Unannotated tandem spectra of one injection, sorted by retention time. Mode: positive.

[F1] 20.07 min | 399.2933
{"masses": [103.005, 126.090, 132.977, 147.120, 149.088, 166.057, 183.099, 209.126, 257.114, 267.087, 269.143, 291.162, 292.175, 312.275, 332.195, 336.229, 337.209, 354.047, 354.207, 355.217, 383.214, 397.263], "heights": [247, 222, 267, 238, 250, 205, 233, 286, 196, 272, 202, 609, 342, 196, 247, 999, 255, 199, 261, 334, 199, 244]}

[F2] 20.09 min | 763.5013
{"masses": [216.921, 223.067, 226.950, 251.031, 315.729, 322.703, 333.202, 358.230, 409.257, 438.293, 479.327, 495.960, 506.343, 554.369, 641.449, 679.475, 714.253, 747.007, 759.248, 760.180, 760.234, 760.514], "heights": [406, 351, 413, 334, 398, 391, 326, 353, 497, 304, 299, 393, 393, 302, 430, 317, 329, 999, 321, 306, 398, 386]}

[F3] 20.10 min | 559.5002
{"masses": [131.008, 157.061, 190.055, 195.057, 217.937, 218.924, 220.919, 226.954, 264.965, 289.008, 303.282, 313.069, 317.211, 333.122, 355.056, 409.768, 427.249, 436.973, 461.289, 521.261, 556.243, 557.475], "heights": [363, 368, 445, 390, 504, 472, 427, 999, 404, 563, 381, 390, 445, 409, 354, 472, 472, 363, 386, 463, 690, 490]}

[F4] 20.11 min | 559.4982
{"masses": [131.004, 158.961, 164.988, 208.895, 216.915, 218.919, 226.952, 228.998, 230.035, 256.953, 267.023, 281.091, 294.938, 307.116, 333.027, 365.158, 445.238, 481.005, 540.393, 554.367, 556.601, 557.272], "heights": [265, 999, 269, 398, 486, 490, 903, 379, 269, 313, 276, 313, 332, 387, 310, 273, 295, 324, 343, 298, 276, 376]}

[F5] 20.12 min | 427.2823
{"masses": [115.119, 125.090, 129.051, 136.088, 158.965, 187.068, 217.094, 257.189, 270.162, 289.181, 298.163, 307.029, 324.211, 348.250, 359.258, 362.889, 382.227, 382.270, 383.244, 402.983, 409.274, 425.213], "heights": [263, 266, 235, 216, 436, 279, 230, 190, 431, 318, 999, 196, 256, 261, 250, 230, 407, 206, 297, 203, 370, 376]}

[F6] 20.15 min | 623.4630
{"masses": [158.963, 175.027, 216.919, 218.922, 226.951, 247.935, 289.945, 311.952, 351.955, 352.888, 373.958, 393.972, 413.985, 420.001, 455.986, 475.992, 478.002, 540.007, 555.248, 558.013, 602.028, 621.429], "heights": [364, 140, 674, 158, 999, 143, 241, 184, 160, 164, 157, 271, 254, 131, 196, 422, 202, 925, 143, 330, 174, 174]}

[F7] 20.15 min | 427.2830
{"masses": [123.077, 158.964, 162.046, 167.106, 195.077, 195.098, 207.057, 214.114, 221.095, 298.161, 309.323, 311.292, 315.111, 324.220, 364.224, 381.249, 382.240, 383.233, 409.278, 425.283], "heights": [221, 190, 192, 469, 206, 182, 195, 290, 214, 999, 364, 177, 235, 401, 398, 192, 385, 224, 179, 377]}

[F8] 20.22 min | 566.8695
{"masses": [158.962, 226.949, 227.958, 282.278, 299.306, 310.308, 311.310], "heights": [630, 999, 54, 161, 84, 170, 46]}

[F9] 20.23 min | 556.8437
{"masses": [140.046, 158.961, 161.010, 172.031, 216.920, 218.916, 225.035, 226.949, 239.079, 260.058, 268.963, 284.047, 297.188, 315.185, 333.170, 374.309, 397.279, 423.131, 496.283, 515.250, 516.945, 555.244], "heights": [42, 498, 50, 52, 462, 142, 48, 999, 46, 48, 68, 50, 49, 46, 49, 47, 45, 43, 42, 42, 43, 51]}

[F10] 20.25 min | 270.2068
{"masses": [98.058, 124.075, 126.089, 139.121, 140.104, 167.118, 168.100, 169.099, 207.147, 225.158, 226.146], "heights": [57, 54, 65, 47, 172, 261, 458, 90, 237, 999, 204]}

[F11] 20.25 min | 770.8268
{"masses": [158.961, 226.948, 227.952, 294.937, 362.927, 380.249, 430.913, 505.331, 525.847, 733.261, 754.279, 768.562, 768.768, 769.020, 769.272], "heights": [220, 999, 54, 74, 293, 61, 198, 41, 43, 44, 41, 45, 71, 76, 111]}

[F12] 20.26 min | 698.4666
{"masses": [117.087, 173.148, 215.126, 218.914, 226.951, 231.188, 232.894, 289.230, 294.928, 352.906, 362.928, 366.240, 371.240, 409.266, 430.910, 447.290, 505.344, 588.128, 621.417, 624.855, 695.469, 696.709], "heights": [205, 170, 119, 198, 999, 106, 130, 104, 112, 241, 162, 124, 120, 140, 162, 104, 104, 106, 171, 123, 189, 120]}

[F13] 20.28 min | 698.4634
{"masses": [117.087, 124.078, 153.108, 157.097, 173.153, 226.947, 228.956, 233.168, 244.158, 294.939, 352.889, 362.925, 390.257, 409.264, 430.915, 467.310, 519.336, 525.364, 525.848, 612.902, 641.426, 695.483], "heights": [269, 301, 189, 303, 733, 999, 205, 286, 192, 212, 202, 516, 209, 268, 341, 236, 197, 209, 447, 235, 225, 190]}

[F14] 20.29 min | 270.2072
{"masses": [98.056, 116.068, 122.098, 126.091, 140.103, 141.109, 167.117, 168.097, 177.100, 179.112, 207.146, 211.097, 216.138, 224.129, 225.160, 226.158, 230.095, 230.139, 231.139], "heights": [56, 52, 69, 91, 356, 65, 185, 300, 52, 74, 279, 40, 47, 101, 999, 240, 45, 80, 86]}

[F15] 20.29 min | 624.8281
{"masses": [158.962, 216.922, 226.949, 477.992, 540.003, 622.030, 623.031], "heights": [70, 88, 166, 60, 94, 999, 203]}

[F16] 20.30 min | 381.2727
{"masses": [112.072, 126.088, 157.130, 178.083, 178.118, 180.100, 182.114, 206.117, 225.157, 234.110, 236.126, 263.136, 263.170, 265.157, 279.169, 291.167, 292.170, 293.180, 322.213, 336.229, 337.231, 338.235], "heights": [101, 105, 44, 73, 87, 160, 104, 124, 141, 547, 116, 133, 58, 59, 164, 841, 142, 84, 73, 999, 231, 51]}

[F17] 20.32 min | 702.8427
{"masses": [158.964, 186.120, 218.918, 226.951, 294.940, 348.720, 362.923, 371.244, 409.260, 430.913, 496.326, 503.327, 554.367, 621.425, 652.680, 698.991, 699.044, 699.488, 699.968, 700.470, 700.710, 700.821], "heights": [244, 106, 134, 999, 140, 111, 197, 152, 105, 347, 121, 114, 133, 143, 103, 596, 104, 381, 173, 201, 160, 137]}

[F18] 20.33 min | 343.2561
{"masses": [112.073, 136.074, 137.076, 154.082, 168.098, 178.082, 180.100, 181.132, 196.092, 207.116, 209.124, 235.140, 237.157, 238.164, 253.152, 254.153, 280.201, 282.219, 296.229, 325.261, 326.226, 326.259], "heights": [91, 999, 142, 106, 737, 158, 90, 129, 246, 88, 147, 110, 413, 126, 356, 82, 520, 213, 99, 361, 90, 92]}

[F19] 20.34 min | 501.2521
{"masses": [101.071, 130.991, 158.961, 165.000, 183.085, 183.115, 185.891, 205.061, 206.037, 206.955, 224.009, 226.953, 280.292, 291.073, 329.138, 437.205, 442.435, 457.274, 471.253, 498.409, 499.252, 499.386], "heights": [98, 82, 239, 74, 76, 104, 72, 93, 214, 75, 104, 288, 71, 74, 120, 80, 73, 114, 148, 75, 999, 83]}

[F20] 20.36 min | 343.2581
{"masses": [111.049, 113.068, 136.074, 138.071, 154.084, 168.099, 178.086, 181.133, 196.095, 209.125, 217.071, 235.140, 237.160, 238.164, 253.161, 254.166, 280.203, 281.201, 282.214, 282.238, 325.257, 326.266], "heights": [94, 103, 999, 99, 201, 648, 95, 153, 286, 90, 87, 155, 373, 96, 229, 118, 847, 216, 353, 167, 649, 234]}

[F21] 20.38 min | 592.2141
{"masses": [321.040, 322.036, 323.043, 413.169, 441.165, 495.212, 505.197, 506.198, 523.209, 523.255, 524.211, 525.201, 533.189, 534.195, 535.201, 551.202, 552.207, 553.204, 554.202, 569.216, 570.217, 571.219], "heights": [130, 117, 75, 84, 113, 90, 165, 123, 524, 124, 300, 180, 479, 171, 90, 999, 408, 423, 74, 443, 186, 192]}

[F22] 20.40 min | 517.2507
{"masses": [142.066, 206.037, 226.094, 231.038, 237.963, 241.130, 264.895, 293.189, 304.075, 350.093, 372.235, 455.269, 473.278, 474.274, 475.244, 482.249, 499.257, 500.259, 501.251, 515.245, 515.331, 515.367], "heights": [60, 208, 61, 85, 65, 56, 57, 86, 68, 84, 68, 85, 134, 122, 86, 71, 999, 296, 80, 140, 59, 64]}

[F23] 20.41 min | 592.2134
{"masses": [321.031, 339.043, 355.077, 413.167, 493.196, 495.210, 505.200, 523.202, 524.218, 525.208, 533.196, 535.188, 549.222, 551.204, 551.255, 552.206, 553.202, 567.230, 569.221, 570.215, 571.198, 571.230], "heights": [173, 125, 140, 210, 182, 182, 124, 462, 190, 267, 582, 225, 120, 999, 250, 346, 309, 209, 458, 303, 173, 129]}

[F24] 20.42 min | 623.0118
{"masses": [167.997, 186.963, 229.918, 267.938, 289.939, 290.922, 311.944, 331.954, 351.957, 373.969, 393.970, 395.964, 396.954, 413.972, 415.965, 455.985, 457.980, 475.997, 477.990, 540.006, 541.010, 558.020], "heights": [44, 43, 48, 46, 65, 51, 52, 111, 86, 46, 163, 87, 45, 112, 184, 178, 46, 169, 394, 999, 97, 374]}

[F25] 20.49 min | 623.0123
{"masses": [125.990, 267.940, 269.934, 287.947, 289.940, 291.937, 311.944, 331.953, 333.945, 351.960, 373.960, 393.971, 413.974, 415.973, 455.984, 457.981, 475.990, 477.988, 540.006, 541.012, 558.016, 559.021], "heights": [71, 47, 55, 51, 66, 56, 52, 144, 46, 70, 61, 252, 136, 205, 226, 87, 195, 391, 999, 99, 301, 44]}

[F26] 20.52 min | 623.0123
{"masses": [125.988, 269.935, 289.941, 291.936, 329.957, 331.954, 333.948, 351.957, 353.957, 373.967, 393.970, 395.976, 413.975, 415.972, 455.984, 457.984, 475.993, 477.989, 478.985, 540.004, 541.010, 558.017], "heights": [57, 59, 63, 54, 57, 137, 44, 110, 45, 55, 247, 52, 145, 138, 173, 81, 244, 364, 43, 999, 128, 356]}

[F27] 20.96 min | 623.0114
{"masses": [125.990, 186.961, 269.938, 289.944, 291.936, 329.957, 331.952, 333.949, 351.959, 353.958, 373.963, 393.970, 413.975, 415.971, 455.986, 457.978, 475.991, 477.987, 478.984, 540.006, 541.006, 558.017], "heights": [42, 43, 59, 78, 41, 49, 123, 43, 91, 50, 47, 276, 127, 151, 216, 73, 228, 401, 49, 999, 113, 297]}

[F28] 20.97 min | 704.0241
{"masses": [194.988, 310.838, 406.094, 424.876, 441.904, 483.888, 484.715, 514.865, 524.162, 536.163, 538.022, 551.956, 561.084, 584.602, 598.221, 602.054, 621.747, 622.025, 644.013, 645.019, 646.009, 689.385], "heights": [61, 65, 72, 57, 66, 68, 64, 58, 80, 84, 62, 60, 92, 74, 69, 73, 72, 119, 999, 163, 70, 57]}

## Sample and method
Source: Pseudoalteromonas sp. with Aspergillus fumigatus
Instrument: maXis
Sample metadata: extract: ethyl acetate; treatment: co-culture with Aspergillus fumigatus; medium: M1 agar; strain: CO348
Project: Pseudoalteromonas sp. genome mining.
Tags: Pseudoalteromonas PKS NRPS
Accession: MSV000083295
